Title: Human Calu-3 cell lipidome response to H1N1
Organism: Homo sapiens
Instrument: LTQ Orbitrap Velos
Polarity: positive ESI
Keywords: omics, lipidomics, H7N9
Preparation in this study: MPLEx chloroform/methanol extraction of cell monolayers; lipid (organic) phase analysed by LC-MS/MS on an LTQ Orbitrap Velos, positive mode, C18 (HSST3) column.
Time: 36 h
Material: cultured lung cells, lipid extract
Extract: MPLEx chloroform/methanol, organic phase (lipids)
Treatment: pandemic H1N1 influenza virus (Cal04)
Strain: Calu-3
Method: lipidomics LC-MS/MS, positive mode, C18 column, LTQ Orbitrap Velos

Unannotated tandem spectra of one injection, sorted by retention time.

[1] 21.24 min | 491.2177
strong (>30%): 435.1165
medium (5-30%): 378.0584 379.0069 434.2198 473.4555
weak (<5%): 377.1806 475.0938

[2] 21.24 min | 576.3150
strong (>30%): 119.0843 184.0712
medium (5-30%): 133.0844 263.1257 377.0879 433.1490
weak (<5%): 133.0636

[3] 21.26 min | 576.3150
strong (>30%): 433.1543 531.3161 559.5099
medium (5-30%): 184.0137 413.3819 489.2044 491.2664 516.6508 518.4602 520.2379 532.0100 541.4547 558.3909
weak (<5%): 265.3125 277.0830 397.3756 509.7915 530.7161

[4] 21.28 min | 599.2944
strong (>30%): 470.3456 581.4422 582.3890 590.8760
medium (5-30%): 273.1868 341.4231 349.2352 355.1906 356.0291 375.0373 409.1859 462.9222 481.2692 505.3885 509.4875 510.4761 511.3334 514.1714 523.5076 526.2881 539.0873 540.5325 543.2110 546.9503 557.0609 563.5236 569.2596 580.5650

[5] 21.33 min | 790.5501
strong (>30%): 605.5371
medium (5-30%): 591.3575 731.5323 755.6311 772.3516 773.5734
weak (<5%): 184.1362 577.1594 606.6508 705.2095 729.5028 754.5619

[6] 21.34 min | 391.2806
strong (>30%): 373.3487
medium (5-30%): 133.0383 197.1160 245.1042 261.1648 279.2336 291.3394 293.3669 331.0144 347.3733 359.2799 370.9442 373.9913 381.7425 384.1543
weak (<5%): 69.0943 221.1912 223.1989 345.3921

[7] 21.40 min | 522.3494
strong (>30%): 504.3081
medium (5-30%): 183.9943 364.2343 505.3894
weak (<5%): 495.0334

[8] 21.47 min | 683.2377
strong (>30%): 194.9521
medium (5-30%): 627.1983
weak (<5%): 464.3228 598.3300 665.5105 666.2673

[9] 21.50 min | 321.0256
strong (>30%): 146.9655 241.0478
medium (5-30%): 165.1053 175.1686 223.0546 255.0412 290.2803 303.2261
weak (<5%): 141.0454 209.1891 221.1914

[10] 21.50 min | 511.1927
strong (>30%): 456.1337
medium (5-30%): 455.1296

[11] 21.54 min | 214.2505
strong (>30%): 157.9153 196.1313
medium (5-30%): 114.0735 154.1324 171.1162 172.0887 186.1850 197.0613
weak (<5%): 141.1180 156.0344

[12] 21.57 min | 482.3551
strong (>30%): 104.1059 482.3541
medium (5-30%): 184.0710

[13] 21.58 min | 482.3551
strong (>30%): 104.1050
medium (5-30%): 465.4049
weak (<5%): 464.4670

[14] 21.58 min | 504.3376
strong (>30%): 104.1059 445.2637
medium (5-30%): 504.3363

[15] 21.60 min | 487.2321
strong (>30%): 217.0963 235.1067 281.0670 487.2318
weak (<5%): 431.1698

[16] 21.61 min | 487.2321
strong (>30%): 235.0677 281.0067
medium (5-30%): 217.0702 431.1739

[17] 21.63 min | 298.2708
strong (>30%): 88.1064 263.2438 280.2545 281.1978
medium (5-30%): 211.2120 220.1239 237.2506 245.2660 251.2190 252.2436 262.2990 268.2084
weak (<5%): 123.0921 133.0756

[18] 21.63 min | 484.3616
strong (>30%): 104.1059 105.1091 484.3602
medium (5-30%): 124.9984 184.0711 185.0751 186.0754
weak (<5%): 106.1096

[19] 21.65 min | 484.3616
strong (>30%): 104.0482 105.0335 467.3216
medium (5-30%): 106.0262 466.3997
weak (<5%): 424.4758

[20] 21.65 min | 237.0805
strong (>30%): 116.9668 195.0338
medium (5-30%): 134.9771 219.2082 237.0811

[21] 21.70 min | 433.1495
strong (>30%): 98.9832 433.1490
medium (5-30%): 208.9506 210.9474 244.9944 320.9154 321.0247 377.0872
weak (<5%): 147.1150 212.9442 322.9123

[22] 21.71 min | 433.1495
strong (>30%): 320.9223 322.8749 377.1052
medium (5-30%): 208.9269 210.9644 279.1257 318.9261 335.2518 415.3489
weak (<5%): 321.8106

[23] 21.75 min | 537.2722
strong (>30%): 193.0987
medium (5-30%): 91.0533 105.0324 115.0530 117.0686 167.0835 217.0984 295.1447
weak (<5%): 191.0831 219.1140

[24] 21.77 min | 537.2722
strong (>30%): 295.1387 399.1784
medium (5-30%): 167.0525 193.0275 297.1487 309.1958 313.0877 321.2278 365.2178 417.2789 504.0495 519.3399 520.1400
weak (<5%): 223.1127

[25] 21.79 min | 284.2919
strong (>30%): 249.2732 254.1686 266.2244 267.2676
medium (5-30%): 81.0548 108.9984 110.1288 123.0563 128.0102 138.1388 142.1058 165.8353 174.1385 178.1033 182.2007 184.1694 200.0838 211.1452 213.1823 221.1539 222.0492 222.9565 224.2860 228.9924 239.2414 240.1985 248.1294
weak (<5%): 163.1795

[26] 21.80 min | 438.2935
strong (>30%): 266.2809 284.2913
medium (5-30%): 364.2569 420.2825 438.2923

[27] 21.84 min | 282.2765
strong (>30%): 247.1155 264.2455 265.2029
medium (5-30%): 149.1460 211.2242 219.1974 252.2510
weak (<5%): 95.0842 222.1136 226.1406

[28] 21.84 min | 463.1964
strong (>30%): 193.0601 257.0309 463.1949
medium (5-30%): 161.0344 163.0500 177.0655 179.0447 211.0705
weak (<5%): 197.0549 243.0153

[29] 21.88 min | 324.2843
strong (>30%): 306.2826 307.2174
medium (5-30%): 156.1132 191.2411 205.1629 219.1472 228.1269 245.1631 246.1793 264.1393 282.3124 288.2296 296.2826
weak (<5%): 214.1624 260.1334 262.2411

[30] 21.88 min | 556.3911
strong (>30%): 104.1059 184.0711
medium (5-30%): 556.3905
weak (<5%): 283.2597
